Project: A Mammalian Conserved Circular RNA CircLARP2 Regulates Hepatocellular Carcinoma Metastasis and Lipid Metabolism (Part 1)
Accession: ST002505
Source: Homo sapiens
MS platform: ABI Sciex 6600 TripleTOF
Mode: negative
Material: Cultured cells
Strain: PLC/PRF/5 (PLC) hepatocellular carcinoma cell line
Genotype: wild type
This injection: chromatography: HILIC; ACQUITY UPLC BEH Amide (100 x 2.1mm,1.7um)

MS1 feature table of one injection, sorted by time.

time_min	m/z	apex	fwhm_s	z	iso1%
7.72	814.4913	2.1e5	9	1	35
7.72	1235.6840	1.8e5	6	1	69
7.72	1061.6782	1.8e5	9	1	66
7.72	937.5098	1.4e5	7	-	-
7.73	1219.6966	1.3e6	7	1	62
7.73	1287.6827	4.3e5	6	1	65
7.73	256.9558	4.0e5	61	-	-
7.73	1211.6362	2.8e5	5	1	61
7.73	616.4372	1.2e5	4	-	-
7.75	446.3780	5.2e5	8	1	42
7.75	760.5162	4.4e5	15	-	-
7.77	920.5984	3.8e5	7	1	54
7.77	874.5925	2.4e5	7	1	52
7.77	845.4835	2.1e5	10	-	-
7.77	225.8975	1.1e5	18	-	-
7.79	666.4529	5.0e5	6	-	-
7.79	985.4702	3.7e5	10	1	50
7.79	744.5204	3.4e5	8	-	-
7.79	864.4602	3.0e5	8	1	73
7.79	1494.0600	2.8e5	8	1	97
7.79	719.1751	2.7e5	7	-	-
7.79	719.8762	2.2e5	5	-	-
7.79	1562.0462	1.5e5	4	-	-
7.81	1462.0625	8.7e5	7	1	97
7.81	709.5083	8.1e5	10	1	41
7.81	1020.6504	4.0e5	9	1	74
7.81	777.4954	3.8e5	9	-	-
7.81	1380.8040	2.8e5	8	1	74
7.81	1134.6444	2.7e5	9	1	54
7.81	991.4868	2.3e5	12	1	58
7.81	871.4864	2.1e5	7	-	-
7.81	1053.4586	1.7e5	11	-	-
7.81	1598.0383	1.5e5	8	-	-
7.81	204.9566	1.1e5	18	-	-
7.81	918.4396	1.1e5	10	-	-
7.82	734.4778	1.4e6	8	1	43
7.82	849.4951	1.0e6	10	1	44
7.82	917.4831	8.1e5	9	1	45
7.82	923.5001	6.7e5	11	1	51
7.82	1530.0497	3.9e5	7	1	95
7.82	766.5268	3.8e5	12	1	57
7.82	803.4989	2.7e5	7	1	70
7.82	660.4652	2.4e5	7	-	-
7.82	771.5044	2.3e5	10	-	-
7.84	762.5114	8.8e5	13	1	52
7.84	736.5279	3.9e5	10	1	53
7.84	1497.0683	3.8e5	7	1	85
7.84	1565.0553	1.9e5	5	1	138
7.84	1372.7993	1.6e5	7	-	-
7.84	913.4720	1.5e5	8	-	-
7.84	738.5120	1.5e5	20	-	-
7.84	901.5058	1.4e5	10	-	-
7.86	831.5064	9.7e5	7	1	53
7.86	890.5199	8.8e5	7	1	59
7.86	820.5735	5.4e5	7	1	44
7.86	958.5077	2.7e5	6	1	66
7.86	410.3649	2.2e5	6	-	-
7.86	840.5063	1.2e5	10	-	-
7.88	1397.0358	5.9e5	7	1	97
7.88	778.5178	4.8e5	6	1	47
7.88	1465.0255	3.6e5	4	1	66
7.88	949.5131	3.5e5	15	1	65
7.88	846.5396	3.4e5	17	-	-
7.88	1534.0146	1.6e5	5	-	-
7.88	812.5036	1.5e5	11	-	-
7.89	832.5809	8.0e5	8	1	53
7.89	946.5752	3.5e5	5	1	42
7.89	813.4937	3.4e5	11	-	-
7.91	858.4756	1.3e6	7	1	39
7.91	1399.9988	6.6e5	5	1	84
7.91	852.4592	5.2e5	7	1	60
7.91	920.4470	3.8e5	7	1	48
7.91	780.4583	3.3e5	5	-	-
7.91	1467.9902	3.0e5	5	1	99
7.91	988.4336	2.8e5	5	1	37
7.91	739.4899	2.5e5	5	-	-
7.91	774.4677	1.1e5	5	-	-
7.91	874.4486	1.0e5	4	-	-
7.93	926.4639	5.3e5	6	1	46
7.93	712.4698	5.0e5	7	1	45
7.93	1008.5579	2.4e5	7	-	-
7.93	806.4616	2.0e5	4	-	-
7.93	836.4783	1.9e5	5	1	61
7.93	722.8633	1.8e5	6	-	-
7.93	1258.7410	1.2e5	6	-	-
7.93	951.5214	1.0e5	7	-	-
7.95	975.5274	3.0e5	8	1	56
7.95	1177.7253	1.8e5	7	-	-
7.95	875.4608	1.6e5	6	-	-
7.97	810.5310	5.6e5	8	1	45
7.97	794.5600	3.7e5	5	1	37
7.97	1491.0425	3.6e5	4	1	86
7.97	868.5740	2.6e5	6	-	-
7.98	916.5356	7.6e5	10	1	55
7.98	1423.0538	7.3e5	6	1	69
7.98	1011.4853	2.4e5	6	-	-
7.98	984.5230	2.2e5	10	1	72
7.98	1257.7360	2.2e5	8	-	-
7.98	830.5265	1.5e5	7	-	-
8.00	845.5359	6.2e5	17	-	-
8.00	1549.0996	4.5e5	6	1	94
8.00	732.5259	2.7e5	8	1	46
8.00	890.4771	2.6e5	7	-	-
8.00	834.5110	2.5e5	6	-	-
8.00	829.5146	1.7e5	7	-	-
8.00	978.5056	1.5e5	7	-	-
8.01	875.5117	9.4e5	7	1	49
8.01	898.5636	8.4e5	6	1	49
8.01	1514.0948	7.4e5	6	1	101
8.01	735.5240	6.7e5	8	-	-
8.01	792.5427	6.4e5	8	1	57
8.01	943.4988	4.7e5	7	1	67
8.01	694.5054	3.8e5	9	1	43
8.01	762.5443	3.2e5	9	-	-
8.01	803.5115	2.9e5	8	-	-
8.01	745.9399	2.8e5	8	1	40
8.01	1583.0854	2.4e5	5	-	-
8.01	737.5229	2.3e5	7	-	-
8.01	710.4789	2.1e5	15	-	-
8.01	1617.0885	1.4e5	7	1	78
8.01	806.5371	1.3e5	7	-	-
8.03	745.1809	3.7e5	8	1	47
8.03	686.4794	3.0e5	6	-	-
8.05	828.4828	2.3e5	10	-	-
8.05	631.4837	1.4e5	4	-	-
8.07	1356.8042	9.9e5	7	1	69
8.07	1517.0573	6.3e5	6	1	90
8.07	1508.0550	1.9e5	6	1	48
8.07	1586.0496	1.9e5	7	-	-
8.08	704.4678	3.3e5	6	-	-
8.08	761.5193	1.9e5	9	-	-
8.10	884.4913	1.3e6	8	1	47
8.10	1520.0175	8.3e5	5	1	79
8.10	858.5956	8.1e5	6	1	35
8.10	878.4747	8.1e5	8	1	49
8.10	738.4848	6.5e5	8	1	38
8.10	946.4621	5.2e5	8	1	37
8.10	748.1418	3.7e5	11	-	-
8.10	706.4693	3.1e5	9	-	-
8.10	1552.0636	2.7e5	6	1	80
8.10	765.5052	2.5e5	14	-	-
8.10	748.9084	2.4e5	8	1	71
8.10	1588.0092	2.3e5	4	-	-
8.10	862.4950	1.9e5	8	-	-
8.10	1511.0187	1.8e5	6	1	72
8.10	800.4835	1.6e5	5	-	-
8.10	832.4793	1.6e5	12	-	-
8.12	763.5634	4.2e5	7	1	50
8.12	952.4787	3.3e5	8	1	65
8.12	924.5792	2.3e5	7	1	70
8.14	1537.0346	3.6e5	8	1	61
8.14	837.5496	2.2e5	9	-	-
8.14	748.8744	2.2e5	7	-	-
8.15	1561.0383	8.0e5	6	1	86
8.15	895.5372	2.7e5	15	1	36
8.15	1629.0221	2.4e5	6	1	124
8.15	1502.0480	2.0e5	5	-	-
8.15	1014.4491	2.0e5	8	-	-
8.15	1061.4837	1.6e5	4	-	-
8.17	993.4967	6.5e5	5	1	47
8.17	987.4803	4.8e5	5	1	65
8.17	1153.7258	4.4e5	7	1	60
8.17	854.4981	2.9e5	8	1	62
8.17	963.4788	1.9e5	4	-	-
8.17	917.4791	1.5e5	7	-	-
8.17	852.5640	1.4e5	15	-	-
8.17	802.4668	1.3e5	5	-	-
8.19	901.5097	7.2e5	8	1	51
8.19	758.5437	5.9e5	7	1	43
8.19	738.5141	5.3e5	5	1	45
8.19	866.5193	4.7e5	7	-	-
8.19	1717.0479	2.3e5	4	-	-
8.19	1055.4664	1.8e5	5	-	-
8.19	915.4801	1.7e5	6	-	-
8.19	839.5093	1.6e5	10	-	-
8.21	720.5174	3.6e5	7	-	-
8.21	806.5378	2.5e5	7	1	38
8.21	969.4984	1.7e5	9	-	-
8.21	217.8864	1.3e5	12	-	-
8.22	1587.0521	5.6e5	10	1	125
8.22	712.5388	3.8e5	7	1	40
8.22	1655.0417	1.8e5	9	1	109
8.22	1528.0641	1.7e5	5	-	-
8.24	782.5575	3.8e5	6	1	45
8.24	778.5630	3.0e5	8	-	-
8.24	552.4650	2.8e5	7	-	-
8.24	634.4476	2.6e5	6	-	-
8.24	1718.0609	2.1e5	12	-	-
8.24	1546.0346	1.9e5	11	-	-
8.24	1368.8053	1.9e5	7	1	113
8.26	764.5000	3.6e5	17	-	-
8.26	1475.0843	1.9e5	11	-	-
8.28	874.5635	1.5e6	19	1	54
8.28	1504.0638	9.4e5	14	1	83
8.28	1478.0459	5.2e5	10	1	94
8.28	657.5001	3.0e5	8	-	-
8.28	693.4726	2.6e5	7	-	-
8.28	645.4520	2.4e5	13	-	-
8.28	796.5731	1.4e5	8	-	-
8.29	1054.6567	9.9e5	8	1	69
8.29	759.5206	5.1e5	6	-	-
8.29	1681.0584	3.7e5	10	1	91
8.29	883.0731	2.7e5	7	1	75
8.29	774.9335	2.7e5	11	-	-
8.29	712.4936	2.5e5	14	-	-
8.29	1008.6509	2.1e5	5	-	-
8.29	774.1501	1.9e5	10	1	59
8.29	770.5373	1.9e5	5	-	-
8.29	941.4913	1.8e5	15	-	-
8.29	1507.0748	1.5e5	18	-	-
8.29	840.5093	1.4e5	9	-	-
8.31	1019.5129	7.0e5	10	1	52
8.31	1768.0814	6.5e5	7	1	113
8.31	884.0271	3.7e5	10	1	45
8.31	1081.4826	2.4e5	11	-	-
8.31	401.0788	1.4e5	23	-	-
8.31	1790.0646	1.2e5	9	-	-
8.31	1464.0179	1.1e5	5	-	-
8.33	231.9320	8.0e5	20	-	-
8.33	661.5309	7.0e5	6	1	41
8.33	1013.4959	5.6e5	10	1	71
8.33	810.5102	4.7e5	6	1	58
8.33	1490.0299	2.8e5	9	1	98
8.33	1645.0401	2.3e5	7	1	99
8.33	1119.7178	2.1e5	5	-	-
8.33	1663.0876	2.0e5	5	1	118
8.33	1451.0803	1.9e5	6	-	-
8.33	233.1549	1.4e5	36	-	-
8.34	909.5533	1.3e6	9	1	62
8.34	765.5325	3.1e5	6	-	-
8.34	827.5579	2.9e5	12	-	-
8.34	311.0205	1.7e5	17	-	-
8.34	967.4982	1.7e5	10	-	-
8.34	789.5383	1.7e5	9	-	-
8.36	828.4820	7.8e5	8	1	44
8.36	670.5287	7.2e5	7	1	44
8.36	892.5354	5.4e5	12	-	-
8.36	806.5377	5.2e5	8	1	56
8.36	1554.0789	2.3e5	10	1	96
8.36	778.5438	2.1e5	7	-	-
8.36	752.5474	1.6e5	10	-	-
8.36	1462.0177	1.2e5	10	-	-
8.36	491.3612	1.1e5	47	-	-
8.38	736.5170	1.5e6	9	1	46
8.38	1086.6822	3.1e5	7	1	77
8.38	1287.7454	2.2e5	6	1	121
8.40	782.5004	1.4e6	10	1	48
8.40	1506.0722	4.1e5	14	-	-
8.40	1572.0556	2.7e5	9	1	123
8.40	780.4818	2.3e5	19	1	53
8.40	774.1326	2.2e5	9	1	63
8.40	896.4705	1.8e5	7	-	-
8.40	960.5236	1.5e5	5	-	-
8.40	720.5213	1.1e5	6	-	-
8.40	826.4917	1.0e5	6	-	-
8.41	719.4896	1.4e6	9	1	41
8.41	910.5069	8.6e5	13	1	58
8.41	904.4904	5.0e5	17	1	65
8.41	242.9440	3.8e5	25	-	-
8.41	972.4769	3.2e5	12	1	60
8.41	978.4951	2.7e5	9	1	59
8.41	790.5423	2.5e5	9	-	-
8.41	893.5390	2.5e5	13	-	-
8.41	765.5041	1.9e5	6	-	-
8.41	766.5022	1.8e5	19	-	-
8.41	248.9610	1.6e5	13	-	-
8.41	818.5566	1.4e5	21	-	-
8.41	1166.7285	1.3e5	4	-	-
8.41	800.4755	1.3e5	15	-	-
8.41	377.2743	1.1e5	13	-	-
8.41	1488.0344	1.0e5	6	-	-
8.43	830.4962	1.7e5	14	-	-
8.43	788.5286	1.6e5	10	-	-
8.43	304.9147	1.6e5	12	-	-
8.43	310.9318	1.5e5	22	-	-
8.43	888.5114	1.5e5	15	1	76
8.43	1040.4652	1.4e5	6	-	-
8.43	203.0601	1.4e5	43	-	-
8.43	919.5547	1.2e5	5	-	-
8.45	852.5663	1.3e6	9	1	42
8.45	927.5273	4.1e5	10	-	-
8.45	680.4683	2.3e5	6	1	55
8.45	728.4516	1.9e5	7	1	51
8.45	1590.0685	1.3e5	11	-	-
8.45	813.4467	1.2e5	5	-	-
8.45	920.5538	1.2e5	7	1	73
8.45	692.4542	1.1e5	7	-	-
8.45	848.4713	1.0e5	10	-	-
8.47	664.4222	3.8e5	7	1	34
8.47	716.5188	3.2e5	11	-	-
8.47	694.4325	2.1e5	7	-	-
8.47	230.9561	1.6e5	43	-	-
8.47	913.5114	1.4e5	10	-	-
8.47	796.5170	1.3e5	20	-	-
8.47	780.5422	1.2e5	4	-	-
8.47	634.4108	1.2e5	5	-	-
8.49	1463.0863	8.6e5	8	1	75
8.49	786.5334	5.5e5	16	-	-
8.49	895.5373	4.9e5	6	1	65
8.49	931.5002	3.7e5	9	1	40
8.49	769.5054	2.9e5	6	1	48
8.49	904.5342	2.2e5	8	1	53
8.49	1549.0933	1.9e5	4	-	-
8.49	674.4803	1.8e5	10	-	-
8.49	999.4894	1.5e5	7	-	-
8.50	1422.1078	1.1e6	6	1	79
8.50	863.5110	5.8e5	9	1	46
8.50	1531.0759	3.8e5	10	1	87
8.50	867.5431	3.7e5	5	-	-
8.50	937.5187	3.1e5	10	-	-
8.50	733.9178	2.6e5	6	-	-
8.50	780.5772	1.4e5	7	-	-
8.50	950.5940	1.3e5	5	-	-
8.52	869.5316	1.2e6	10	1	38
8.52	710.4795	1.1e6	8	1	38
8.52	790.5049	7.1e5	10	1	77
8.52	1489.1038	6.1e5	5	1	139
8.52	797.5365	5.1e5	23	-	-
8.52	706.5065	4.9e5	9	1	47
8.52	723.5267	4.3e5	9	1	40
8.52	778.5633	2.6e5	10	1	41
8.52	833.5583	1.9e5	21	-	-
8.52	1387.7997	1.5e5	7	-	-
8.52	813.4930	1.5e5	10	-	-
8.52	1437.0679	1.3e5	6	-	-
8.54	765.5786	8.3e5	9	1	51
8.54	900.5797	3.6e5	15	-	-
8.54	930.5058	1.9e5	10	-	-
8.54	1530.0780	1.9e5	24	-	-
8.54	301.9312	1.7e5	10	-	-
8.54	1426.0733	1.7e5	6	-	-
8.54	1598.0661	1.0e5	23	1	134
8.56	868.5354	1.3e6	23	-	-
8.56	696.5444	7.1e5	8	1	41
8.56	936.5227	3.6e5	8	-	-
8.56	879.5846	2.0e5	10	-	-
8.56	1556.0923	1.9e5	26	1	147
8.56	1494.0656	1.1e5	24	-	-
8.56	1625.0770	1.1e5	6	-	-
8.57	892.6034	1.4e6	7	1	47
8.57	846.5973	5.8e5	7	1	54
8.57	1125.6938	3.3e5	7	1	73
8.57	872.4924	2.2e5	6	1	31
8.57	1079.6878	2.1e5	7	1	94
8.57	1513.0995	1.3e5	10	1	107
8.57	866.4738	1.2e5	5	-	-
8.57	960.5890	1.2e5	5	-	-
8.59	804.5053	6.6e5	7	1	44
8.59	808.5530	5.0e5	8	1	56
8.59	854.4981	3.1e5	8	1	60
8.59	901.5830	2.2e5	10	-	-
8.59	492.3681	1.4e5	8	-	-
8.59	938.5243	1.4e5	13	-	-
8.59	1442.0268	1.3e5	8	-	-
8.61	754.4669	7.4e5	9	1	48
8.61	1581.0967	2.1e5	13	-	-
8.61	822.4553	1.8e5	13	1	58
8.61	940.5290	1.1e5	8	-	-
8.63	765.5328	1.1e6	15	-	-
8.63	1339.7392	9.7e5	8	1	61
8.63	951.5255	5.4e5	10	-	-
8.63	954.5050	2.6e5	7	1	53
8.63	1604.0950	2.3e5	5	1	108
8.63	1466.0327	2.2e5	9	1	107
8.63	1554.0781	2.1e5	11	-	-
8.63	1261.7231	1.8e5	8	1	68
8.63	930.5518	1.7e5	5	1	70
8.63	791.5935	1.5e5	10	-	-
8.63	816.4378	1.3e5	6	-	-
8.63	1019.5121	1.3e5	7	-	-
8.63	804.5784	1.2e5	30	-	-
8.63	688.5511	1.1e5	11	-	-
8.63	1028.5116	1.1e5	6	-	-
8.64	960.5229	4.5e5	6	1	57
8.64	814.5184	2.1e5	7	-	-
8.64	1516.0508	2.1e5	5	1	119
8.64	1639.0823	1.4e5	9	1	80
8.64	1022.4940	1.4e5	7	-	-
8.64	1663.0824	1.1e5	4	-	-
8.66	747.5684	9.2e5	12	1	43
8.66	820.5166	6.2e5	10	-	-
8.66	924.6296	5.5e5	7	1	59
8.66	854.5972	2.5e5	8	1	62
8.66	878.6259	1.9e5	7	-	-
8.66	1407.7244	1.1e5	6	-	-
8.66	311.1697	1.1e5	42	-	-
8.68	804.4802	7.2e5	6	1	49
8.68	1038.6614	6.8e5	7	1	65
8.68	1152.6542	2.5e5	7	-	-
8.68	687.5472	2.1e5	8	-	-
8.68	700.5420	1.9e5	6	-	-
8.68	995.5133	1.8e5	6	1	39
8.68	872.4711	1.5e5	5	-	-
8.68	1648.0798	1.2e5	9	-	-
8.70	821.5212	1.0e6	9	1	55
8.70	927.5256	6.5e5	7	1	42
8.70	1542.0760	2.3e5	6	1	84
8.70	1580.0932	2.0e5	10	-	-
8.70	780.5786	1.4e5	6	-	-
8.70	796.5533	1.3e5	7	-	-
